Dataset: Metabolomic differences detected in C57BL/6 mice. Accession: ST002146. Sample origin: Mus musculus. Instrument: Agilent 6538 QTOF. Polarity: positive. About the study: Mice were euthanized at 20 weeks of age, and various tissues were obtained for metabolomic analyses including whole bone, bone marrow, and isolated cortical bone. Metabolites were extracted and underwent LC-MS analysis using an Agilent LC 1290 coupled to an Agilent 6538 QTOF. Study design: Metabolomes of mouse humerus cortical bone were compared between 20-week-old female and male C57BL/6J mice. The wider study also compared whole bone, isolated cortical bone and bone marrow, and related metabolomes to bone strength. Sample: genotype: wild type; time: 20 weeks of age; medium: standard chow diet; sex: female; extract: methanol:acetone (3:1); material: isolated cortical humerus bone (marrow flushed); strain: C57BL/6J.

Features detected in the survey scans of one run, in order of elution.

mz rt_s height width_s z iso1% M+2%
494.558 1356 1.3e3 57 - - -
709.819 1357 2.4e3 12 - - -
462.870 1357 2.0e3 12 - - -
439.870 1357 1.4e3 19 - - -
920.732 1357 1.3e3 18 - - -
928.727 1357 1.3e3 16 - - -
333.144 1357 1.3e3 10 - - -
215.119 1359 3.6e3 19 - - -
744.839 1359 2.8e3 18 - - -
410.854 1359 2.5e3 11 - - -
489.882 1359 2.3e3 41 - - -
320.862 1359 1.6e3 35 - - -
153.116 1359 1.4e3 20 - - -
317.116 1359 1.4e3 38 - - -
413.261 1359 1.4e3 7 - - -
447.901 1360 4.0e3 49 - - -
462.862 1360 1.9e3 25 - - -
490.868 1360 1.8e3 14 - - -
656.792 1360 1.4e3 25 - - -
189.010 1360 1.3e3 30 - - -
683.812 1360 1.3e3 19 - - -
257.097 1360 1.3e3 27 - - -
498.891 1361 7.3e3 19 - - -
625.854 1361 3.1e3 48 - - -
295.147 1361 2.8e3 19 - - -
845.790 1361 2.3e3 71 - - -
421.896 1361 1.8e3 29 - - -
699.783 1361 1.7e3 14 - - -
708.800 1361 1.6e3 19 - - -
326.895 1361 1.6e3 20 - - -
149.115 1361 1.5e3 26 - - -
888.784 1361 1.3e3 10 - - -
394.876 1363 2.0e3 29 - - -
228.949 1363 1.5e3 29 - - -
165.135 1363 1.5e3 72 - - -
204.058 1363 1.3e3 33 - - -
641.833 1364 2.5e3 10 - - -
734.812 1364 2.4e3 45 - - -
614.810 1364 2.3e3 65 - - -
298.965 1364 2.1e3 26 - - -
412.844 1364 1.8e3 33 - - -
369.252 1364 1.7e3 8 - - -
269.991 1364 1.7e3 44 - - -
971.736 1364 1.4e3 49 - - -
213.007 1364 1.3e3 41 - - -
573.840 1365 2.6e3 48 - - -
693.843 1365 2.5e3 86 - - -
163.130 1365 2.3e3 12 - - -
161.013 1365 1.9e3 12 - - -
1022.743 1365 1.6e3 7 1 88 -
1016.801 1365 1.4e3 5 - - -
267.113 1365 1.3e3 71 - - -
218.915 1367 9.2e3 110 - - -
104.104 1367 8.6e3 94 - - -
777.799 1367 2.7e3 80 - - -
682.794 1367 2.6e3 37 - - -
259.114 1367 2.4e3 16 - - -
557.866 1367 2.1e3 25 - - -
551.346 1367 1.3e3 33 - - -
447.894 1368 3.5e3 16 - - -
368.417 1368 2.5e3 97 - - -
546.823 1368 2.5e3 67 - - -
478.838 1368 2.1e3 59 - - -
887.771 1368 1.8e3 63 - - -
203.061 1368 1.4e3 41 - - -
846.795 1368 1.3e3 16 - - -
616.804 1368 1.3e3 23 - - -
540.887 1369 9.0e3 18 - - -
829.814 1369 1.8e3 25 - - -
1022.728 1369 1.6e3 19 1 83 -
956.745 1369 1.5e3 37 - - -
341.260 1369 1.4e3 49 - - -
610.902 1369 1.4e3 11 - - -
996.730 1369 1.3e3 38 - - -
1007.776 1369 1.3e3 25 - - -
472.898 1371 7.8e3 101 - - -
888.764 1371 1.9e3 8 - - -
776.800 1371 1.7e3 14 - - -
609.871 1371 1.4e3 31 - - -
761.829 1372 2.5e3 56 - - -
786.835 1372 2.5e3 25 - - -
259.108 1372 2.1e3 64 - - -
752.785 1372 2.1e3 52 - - -
369.258 1372 1.7e3 18 - - -
284.907 1374 2.8e3 113 - - -
913.777 1374 2.1e3 67 - - -
844.782 1374 1.8e3 80 - - -
872.809 1374 1.7e3 34 - - -
912.770 1374 1.6e3 69 - - -
507.324 1374 1.5e3 56 - - -
651.855 1375 3.0e3 69 - - -
955.757 1375 1.7e3 44 - - -
1049.743 1375 1.6e3 22 - - -
548.818 1375 1.4e3 34 - - -
650.852 1375 1.3e3 15 - - -
422.875 1376 3.8e3 98 - - -
694.824 1376 3.4e3 97 - - -
820.772 1376 1.9e3 78 - - -
980.757 1376 1.6e3 64 - - -
928.746 1376 1.3e3 35 - - -
